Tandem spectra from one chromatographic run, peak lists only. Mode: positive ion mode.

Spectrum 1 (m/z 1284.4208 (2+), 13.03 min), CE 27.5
216.6717 10
323.8934 14
411.3173 13
460.3642 13
605.5566 19
627.5296 66
628.5355 25
650.5878 67
678.9692 14
751.5249 79
752.5269 19
774.5811 69
810.5970 100
811.6052 22
833.6570 45
834.6768 16
2180.6824 18

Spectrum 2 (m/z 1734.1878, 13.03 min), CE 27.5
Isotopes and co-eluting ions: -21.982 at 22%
119.6445 9
139.7605 10
146.9821 71
219.9381 13
325.6145 14
506.8390 19
553.8248 21
605.5541 26
627.5334 95
628.5442 41
751.5248 70
752.5374 32
810.6010 100
811.6033 53
1543.3174 21
1548.3756 20

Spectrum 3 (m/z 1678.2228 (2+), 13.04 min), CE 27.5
291.5847 14
415.9060 14
430.2137 14
442.3427 15
577.0896 17
627.5359 53
628.5415 17
751.5300 38
810.6006 100
811.6080 21
1105.7421 17
1271.9241 19

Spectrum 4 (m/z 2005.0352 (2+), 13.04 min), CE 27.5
328.8702 10
508.9381 15
547.4221 11
570.3868 11
605.5528 17
627.5345 55
628.5423 32
645.7267 14
650.5866 22
751.5302 64
752.5320 27
774.5811 18
775.5897 20
810.6028 100
811.6003 52
812.6174 11
833.6532 19
917.9837 13
2224.4417 13

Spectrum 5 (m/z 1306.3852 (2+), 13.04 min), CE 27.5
182.9349 9
184.3760 8
196.0842 8
205.3813 9
249.1275 11
364.0840 10
541.5887 12
558.6245 11
605.5540 24
627.5333 87
628.5387 25
751.5247 78
752.5316 31
810.6001 100
811.6072 90
966.5005 14
1776.8335 15
2010.8552 17
2173.6389 17

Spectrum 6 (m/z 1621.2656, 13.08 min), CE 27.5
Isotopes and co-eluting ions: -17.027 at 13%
146.9821 50
181.0507 5
184.0741 14
198.0903 7
202.4411 5
241.6249 5
283.2899 5
491.2676 7
605.5588 17
627.5320 40
628.5417 23
650.5873 100
651.5929 69
751.5202 30
752.5316 15
774.5801 46
775.5887 43
805.9612 8
810.6090 26
811.6105 19
833.6563 21
834.6544 9

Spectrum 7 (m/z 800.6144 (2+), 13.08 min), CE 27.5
124.9998 3
184.0739 100

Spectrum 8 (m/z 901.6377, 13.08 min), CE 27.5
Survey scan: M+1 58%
86.0967 22
91.9487 9
92.9199 4
111.0108 3
122.8391 3
146.9826 14
186.7836 4
432.8688 4
520.8392 4
610.5993 4
650.5876 100
774.5796 56
833.6500 12

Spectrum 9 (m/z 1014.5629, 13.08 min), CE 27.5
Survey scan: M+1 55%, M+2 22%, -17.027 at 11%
82.0729 7
86.0966 34
91.9517 29
146.9823 100
156.0727 8
164.8749 7
299.0471 8
457.7432 10
605.5504 35
627.5345 81
685.3367 7
751.5255 51
810.6031 80
964.5122 9

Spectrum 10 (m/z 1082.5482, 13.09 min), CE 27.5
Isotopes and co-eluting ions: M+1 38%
76.0002 12
76.0819 13
86.0965 37
91.9534 49
146.9822 94
311.9387 15
605.5459 42
627.5342 87
667.8747 16
751.5215 64
810.5994 100

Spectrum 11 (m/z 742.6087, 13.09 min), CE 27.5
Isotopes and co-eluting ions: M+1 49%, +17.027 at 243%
84.9060 2
86.0966 3
91.9505 22
184.0740 100
235.2694 2
348.0287 2

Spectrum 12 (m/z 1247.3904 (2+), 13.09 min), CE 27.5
172.3620 14
235.8837 17
349.3508 20
361.7033 18
554.7459 22
605.5501 25
612.6317 21
627.5377 100
628.5408 39
751.5240 54
810.6073 99
811.6129 43

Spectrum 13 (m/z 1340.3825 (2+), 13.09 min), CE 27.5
423.8689 17
564.4240 20
627.5403 73
751.5297 59
810.5974 100
811.6098 50

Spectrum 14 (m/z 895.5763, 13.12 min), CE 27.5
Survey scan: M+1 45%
71.0984 7
86.0968 24
91.9499 21
139.9752 7
146.9823 100
219.0451 7
285.2625 6
494.4550 7
598.8173 7
605.5571 30
627.5350 84
751.5267 33
810.5940 54

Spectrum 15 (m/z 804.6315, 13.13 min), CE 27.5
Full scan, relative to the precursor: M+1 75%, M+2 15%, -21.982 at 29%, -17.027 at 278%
78.9127 3
86.0967 7
91.9536 11
104.1060 3
106.9717 4
146.9824 4
184.0738 100
400.8129 4
621.4849 6
804.6343 80

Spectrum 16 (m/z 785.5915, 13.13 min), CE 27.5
86.0966 4
146.9818 3
184.0739 100

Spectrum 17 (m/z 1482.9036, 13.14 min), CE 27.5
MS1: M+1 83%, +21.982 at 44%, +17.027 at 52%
126.0552 31
172.9652 19
186.0769 59
204.0876 100
262.2533 70
549.2884 25
642.3693 23
811.5797 26
1301.2479 24

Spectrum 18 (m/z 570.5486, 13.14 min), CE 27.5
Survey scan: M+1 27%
57.0703 61
67.0545 40
69.0297 25
69.0703 36
71.0858 46
81.0703 42
83.0856 40
85.1015 34
91.9510 90
95.0860 82
109.1019 27
144.9189 26
151.9504 23
214.9744 27
225.2221 32
241.9422 27
570.5476 100

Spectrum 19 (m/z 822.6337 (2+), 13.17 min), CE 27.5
124.9997 2
184.0739 100
639.5364 2
822.6398 2

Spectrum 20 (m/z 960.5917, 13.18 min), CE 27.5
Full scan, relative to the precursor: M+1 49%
86.0968 44
91.9479 30
91.9529 84
146.9821 100
182.1146 23
427.0669 26
601.5234 38
605.5473 31
626.2178 28
627.5318 52
751.5264 45
810.5961 29

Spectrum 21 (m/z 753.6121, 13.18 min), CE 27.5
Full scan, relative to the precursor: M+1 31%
71.0859 7
91.9527 24
127.9988 6
164.0090 10
184.0742 100
431.0137 6
468.6752 9
495.9398 5
577.5755 6
613.5977 6
658.8389 7
710.5273 7

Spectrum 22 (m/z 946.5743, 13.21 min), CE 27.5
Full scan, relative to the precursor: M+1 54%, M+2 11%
86.0967 31
91.9516 31
94.0489 7
146.9822 100
182.0871 7
194.0659 7
236.9837 8
605.5499 31
627.5336 80
751.5314 43
810.5972 33

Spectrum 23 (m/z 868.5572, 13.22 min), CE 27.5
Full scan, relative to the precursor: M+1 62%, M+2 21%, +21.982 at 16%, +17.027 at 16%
86.0967 29
91.9487 46
91.9550 27
136.0512 8
146.9821 100
184.0741 10
605.5577 15
627.5388 52
751.5257 30
810.5931 30

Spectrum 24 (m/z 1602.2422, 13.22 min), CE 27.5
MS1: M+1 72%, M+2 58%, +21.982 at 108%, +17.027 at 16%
114.7001 6
119.7709 5
121.0164 5
146.9815 7
184.0737 100
319.5600 8
329.5457 9
336.6976 8
354.3269 9
409.8968 8
487.5215 9
802.5815 11
956.9343 12

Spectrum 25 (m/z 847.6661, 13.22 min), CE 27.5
61.0096 16
75.9200 16
91.9487 46
91.9544 34
184.0734 100
287.3347 18
504.9148 21

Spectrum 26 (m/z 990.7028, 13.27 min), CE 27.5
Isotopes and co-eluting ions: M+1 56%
91.9490 30
91.9552 20
95.0854 12
97.8574 10
109.0135 10
197.0815 100
350.8709 9
779.9478 11

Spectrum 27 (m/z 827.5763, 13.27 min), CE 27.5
86.0968 8
91.9499 12
136.9590 3
162.9565 10
184.0740 100
185.0773 13
211.0958 3

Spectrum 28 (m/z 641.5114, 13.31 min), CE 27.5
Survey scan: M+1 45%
57.0704 18
91.9499 72
186.2102 16
212.2239 17
608.9371 19
641.5120 100

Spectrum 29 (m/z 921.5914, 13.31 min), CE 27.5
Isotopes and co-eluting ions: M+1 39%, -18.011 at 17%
86.0965 28
91.9506 100
108.8507 17
146.9820 56
227.0719 19
253.2031 22
372.6817 20
653.5437 49
777.5441 55
836.2617 23
836.6083 26

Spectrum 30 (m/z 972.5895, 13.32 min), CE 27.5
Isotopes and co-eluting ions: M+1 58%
86.0968 21
91.9514 81
146.9821 100
182.8243 17
191.2013 18
421.3306 20
555.1828 15
631.5654 35
653.5504 83
676.5742 18
777.5438 46
836.6130 39
846.6580 17

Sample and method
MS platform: Thermo Q Exactive Orbitrap
Study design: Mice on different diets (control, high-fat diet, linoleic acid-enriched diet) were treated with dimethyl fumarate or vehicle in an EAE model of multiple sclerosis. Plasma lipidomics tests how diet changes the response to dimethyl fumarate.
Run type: pooled QC
This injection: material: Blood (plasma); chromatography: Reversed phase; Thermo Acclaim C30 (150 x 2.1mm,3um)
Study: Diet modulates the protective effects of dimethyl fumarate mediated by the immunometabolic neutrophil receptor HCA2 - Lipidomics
